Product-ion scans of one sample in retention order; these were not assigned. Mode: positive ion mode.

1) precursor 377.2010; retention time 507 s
[
319.1958|999
258.0187|383
179.0724|368
319.1724|361
296.2001|315
321.2219|301
142.9846|293
266.0995|285
299.2079|285
175.0720|278
152.1121|271
97.1066|248
226.1398|248
237.1335|248
291.1638|248
340.1866|248
161.0670|233
203.9569|233
181.1137|225
315.1241|225
111.0820|210
196.0843|210
]

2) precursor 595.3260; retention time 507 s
[
135.0885|999
369.0836|851
511.7062|851
269.1515|777
165.0922|728
121.0701|678
89.0659|654
136.0835|629
227.0565|629
506.2474|605
224.1363|592
401.1561|592
295.1533|568
105.0727|562
177.1096|555
131.0893|506
507.2610|506
206.0954|469
121.0993|432
296.1450|432
364.2164|407
432.2902|407
]

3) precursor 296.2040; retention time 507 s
[
164.1585|999
255.1835|961
81.0671|669
176.0814|641
239.1610|547
209.0906|518
208.0990|462
208.0877|443
171.1131|424
169.0530|415
278.2002|405
237.1268|377
180.0968|349
177.1276|339
193.0165|339
178.1034|311
190.1368|311
68.0606|302
132.0614|302
238.1581|302
121.0673|292
251.1721|283
]

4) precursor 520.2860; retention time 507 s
[
330.1618|999
253.1196|974
422.2500|939
459.2370|746
502.4048|734
293.1478|662
259.1313|626
252.9913|614
463.3192|614
89.0609|602
315.7399|590
305.1828|576
323.1563|566
323.1797|566
419.3126|554
503.2957|517
337.1696|493
477.2939|482
502.2749|482
439.2000|457
460.3593|409
479.1533|397
]

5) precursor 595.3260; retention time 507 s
[
595.3245|999
133.0841|854
89.0623|721
510.6580|696
133.0972|616
121.0634|437
269.1610|434
223.1714|411
221.0917|391
407.1487|358
105.0702|318
238.1281|318
89.0564|273
123.0391|265
147.0861|265
109.0984|259
137.0599|259
265.1525|259
523.2796|259
191.1020|252
559.2470|252
366.6887|239
]

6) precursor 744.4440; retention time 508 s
[
269.1571|999
133.0848|984
744.4470|891
89.0607|617
313.1849|499
177.1213|462
133.0909|400
221.1393|378
131.0735|335
727.4483|315
175.0940|272
357.1996|256
113.0632|236
168.1171|236
727.4220|217
177.1070|213
728.4133|212
105.0778|204
251.1443|200
225.1220|195
211.1303|194
596.8427|187
]

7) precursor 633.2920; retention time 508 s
[
615.3712|999
236.1314|891
369.1328|847
571.3880|804
596.2921|804
178.1267|782
598.2874|760
318.1565|739
346.1501|717
135.0841|673
231.0971|673
367.9226|673
489.2835|673
243.0894|652
243.1047|652
256.8891|652
517.2548|652
615.2426|652
521.2280|630
127.0742|608
467.3163|608
480.2948|608
]

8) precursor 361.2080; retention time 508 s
[
180.1074|999
262.1839|733
135.0810|261
303.1509|239
151.1103|195
197.1241|195
156.0367|190
151.0199|185
198.1288|185
227.0862|185
153.1326|179
274.0710|179
231.1857|168
241.1603|168
303.1966|168
123.1164|163
163.0726|163
107.0933|157
189.1662|157
344.2258|157
304.2027|152
316.1704|152
]

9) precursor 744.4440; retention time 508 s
[
744.4460|999
133.0876|814
727.4294|539
105.0713|366
269.1602|346
177.1115|283
425.5239|257
553.3217|231
728.4373|231
727.3996|207
313.1870|201
175.0958|171
175.1071|171
269.1476|163
131.0734|150
225.1220|147
721.8355|131
485.0203|115
269.1762|103
275.1555|103
424.2009|103
105.0626|98
]

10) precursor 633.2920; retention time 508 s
[
479.1741|999
535.4276|742
317.2206|656
573.2983|656
616.4233|599
539.2086|585
461.2267|571
343.1379|557
225.1564|514
568.3988|500
506.2827|471
317.1803|457
569.2750|457
524.3096|442
119.0895|428
223.0917|428
305.1458|428
523.2880|428
209.1195|414
293.1533|414
316.1955|414
500.7773|414
]

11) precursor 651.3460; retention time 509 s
[
651.3430|999
545.3696|514
380.1740|474
525.2902|466
633.8591|442
362.1670|434
388.1359|402
632.6650|396
127.1211|386
440.2608|386
607.4233|386
487.3658|378
545.8017|378
380.6764|362
351.1867|354
455.1968|338
483.2495|338
294.1910|330
634.3004|322
227.1012|313
367.1458|313
643.3184|313
]

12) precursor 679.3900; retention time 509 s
[
536.2596|999
603.2477|880
351.2182|530
509.7867|513
407.2215|436
123.0801|376
189.1329|359
401.1908|342
621.0405|333
430.2158|308
200.1251|299
670.9723|299
279.1217|282
349.1604|265
597.2436|265
152.0553|256
577.3452|248
233.1406|239
287.2871|239
311.1349|239
401.1253|239
639.2470|239
]

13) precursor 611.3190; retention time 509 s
[
611.3101|999
442.2632|229
219.1299|218
481.2765|193
133.0844|190
594.3931|190
121.1044|186
239.1613|175
519.3286|172
511.2698|154
313.1644|147
423.2342|140
294.1918|122
295.1928|115
319.2071|111
113.0788|107
265.1252|107
269.1581|107
294.2241|107
425.1814|107
571.1898|104
93.0668|100
]

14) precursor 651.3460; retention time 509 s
[
633.3721|999
535.8028|908
355.6951|848
158.0786|818
528.2587|772
125.1264|741
605.2751|741
634.4523|741
383.1509|726
417.2492|681
423.2563|681
643.8453|681
243.1335|666
616.3934|666
588.7757|651
633.3063|651
453.3329|636
521.2175|620
379.6874|575
292.1238|560
363.2182|560
551.3010|560
]

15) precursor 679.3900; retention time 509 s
[
365.1899|999
123.0848|946
672.4779|631
535.2807|592
597.2484|526
638.3561|526
116.0845|513
405.2370|513
436.2349|513
619.3334|513
391.2583|500
661.1948|500
662.4083|486
554.2925|447
349.1945|434
446.2971|434
634.0705|434
670.9043|434
419.7279|408
260.1156|394
356.1801|394
420.2742|381
]

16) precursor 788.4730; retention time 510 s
[
788.4837|999
133.0860|389
771.4607|298
105.0707|244
313.1843|213
269.1533|206
772.4590|199
177.1118|167
175.0967|165
89.0623|138
225.1326|113
536.2726|87
221.1382|75
105.0781|64
311.1641|60
713.3439|59
131.0693|54
251.1420|54
676.6848|49
272.1578|46
773.4609|45
749.4143|44
]

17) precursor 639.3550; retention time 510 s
[
599.2646|999
311.1274|386
639.3582|123
311.1445|107
269.1527|88
89.0620|57
105.0680|50
177.1127|42
603.3787|39
446.7605|38
89.0561|33
337.2162|31
455.6999|31
261.9309|31
333.2089|29
630.8123|28
621.4112|28
119.0528|27
221.1159|27
351.2165|27
535.1750|25
121.0678|25
]

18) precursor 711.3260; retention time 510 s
[
423.1982|999
424.2036|193
711.3298|113
702.3436|26
423.1664|23
693.3561|23
325.1532|22
539.2487|22
446.2627|22
311.1494|21
332.2224|21
415.2731|21
468.1927|21
]

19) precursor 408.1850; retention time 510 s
[
122.0718|999
279.8459|966
320.2350|832
164.1134|666
195.1218|666
342.1929|666
79.0614|633
345.2421|633
109.0648|616
179.1084|616
186.1328|616
271.1651|600
348.1974|600
309.1350|583
307.1081|566
281.1634|550
225.1631|500
140.9156|466
178.1027|466
187.9027|466
299.2796|466
129.0990|450
]

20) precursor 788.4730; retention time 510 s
[
788.4755|999
133.0854|573
177.1116|442
771.4465|439
269.1541|407
772.4576|336
105.0694|275
771.4803|226
177.1212|152
265.1654|126
225.1229|125
251.1456|122
410.1769|119
782.1096|114
279.1609|106
87.0503|104
647.3547|102
89.0574|102
147.0833|100
221.1379|95
667.3966|88
175.0923|83
]

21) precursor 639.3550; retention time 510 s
[
599.2644|999
311.1279|957
639.3545|172
105.0701|163
121.0679|160
133.0841|129
288.1688|111
147.0844|95
351.2218|81
133.0923|70
255.1803|61
225.1304|49
135.0865|44
415.1821|44
270.1563|43
245.1978|43
278.1170|43
509.1525|42
245.0906|40
582.2840|40
600.2749|35
269.1488|34
]

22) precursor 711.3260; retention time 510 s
[
423.2010|999
424.2017|119
711.3160|72
693.4654|66
569.2827|25
337.1388|22
424.2257|22
333.2119|21
]

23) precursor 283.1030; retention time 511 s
[
105.0378|999
109.1080|215
137.0952|204
149.0979|188
266.1922|164
142.9919|141
266.1627|131
177.0966|122
109.1018|114
173.1329|108
191.1479|108
121.1018|103
95.0860|101
81.0679|99
67.0548|96
197.0981|94
241.2508|94
135.1208|87
199.1357|84
205.0932|80
237.1291|80
188.1469|75
]

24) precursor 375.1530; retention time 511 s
[
105.0358|999
283.1367|870
255.1374|298
175.0423|269
265.1197|268
173.0602|236
205.0869|173
277.1461|156
319.1938|141
109.1053|96
209.1371|86
177.0925|85
266.1258|79
237.1282|78
211.1252|61
346.2233|61
109.0985|58
77.0435|52
77.0394|52
284.1254|49
191.1101|46
181.1317|46
]

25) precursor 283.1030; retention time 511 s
[
109.1055|999
105.0367|847
105.0292|784
135.0530|747
121.1004|507
135.0793|473
175.0451|370
185.1241|370
199.1855|350
135.0428|329
109.0979|309
196.1164|295
199.1283|288
239.1656|288
240.1719|288
198.1242|281
226.1594|281
135.1247|274
151.1557|274
128.1094|267
121.1093|260
77.0379|254
]

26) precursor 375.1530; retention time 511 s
[
105.0335|999
283.1348|819
255.1362|503
277.1559|290
265.1203|225
173.0606|225
346.2145|186
205.0877|174
319.2009|153
77.0373|116
109.0989|115
122.0698|113
284.1301|111
245.2130|100
177.1190|97
175.0486|92
137.0942|92
161.0996|83
256.1382|77
109.1051|76
174.0706|72
209.1390|69
]

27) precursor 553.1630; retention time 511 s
[
411.1566|999
335.2030|562
267.1333|555
296.0295|385
363.2680|385
133.1027|363
252.0491|326
262.1937|311
505.0283|311
109.1055|289
478.2704|281
517.1673|266
283.1555|259
499.3377|259
466.3274|244
245.1167|237
123.0454|229
256.1045|229
412.1665|229
521.3909|229
99.0451|222
131.0684|222
]

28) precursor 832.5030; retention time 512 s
[
832.5081|999
815.4779|280
133.0839|238
177.1160|132
816.4805|129
269.1505|66
221.1363|66
133.0906|63
89.0599|56
221.1462|51
313.1790|49
342.1542|48
816.5029|46
816.4454|44
105.0708|42
119.0906|38
131.0790|36
467.3077|33
397.2338|31
401.2438|28
270.1642|27
457.2296|27
]

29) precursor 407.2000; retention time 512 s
[
194.1102|999
94.0627|491
248.2530|491
194.1220|337
107.0684|290
278.8414|290
195.1205|271
113.0648|266
360.2491|248
349.2369|229
217.1260|224
307.1678|224
219.1786|210
347.2111|210
197.0367|206
345.2673|206
378.2391|192
293.1690|187
125.0615|182
175.1203|182
342.2786|182
91.0504|178
]

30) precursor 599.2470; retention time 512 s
[
311.1263|999
117.0921|124
312.1324|97
175.1343|49
142.9392|43
407.2472|21
411.1953|21
511.3461|20
]

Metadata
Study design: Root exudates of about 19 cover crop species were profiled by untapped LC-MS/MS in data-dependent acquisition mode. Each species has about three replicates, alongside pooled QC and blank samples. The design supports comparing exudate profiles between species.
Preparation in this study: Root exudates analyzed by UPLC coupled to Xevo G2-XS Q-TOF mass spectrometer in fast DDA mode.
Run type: pooled QC
Project: CoverCrop RootExudates LCMS/MS DDA
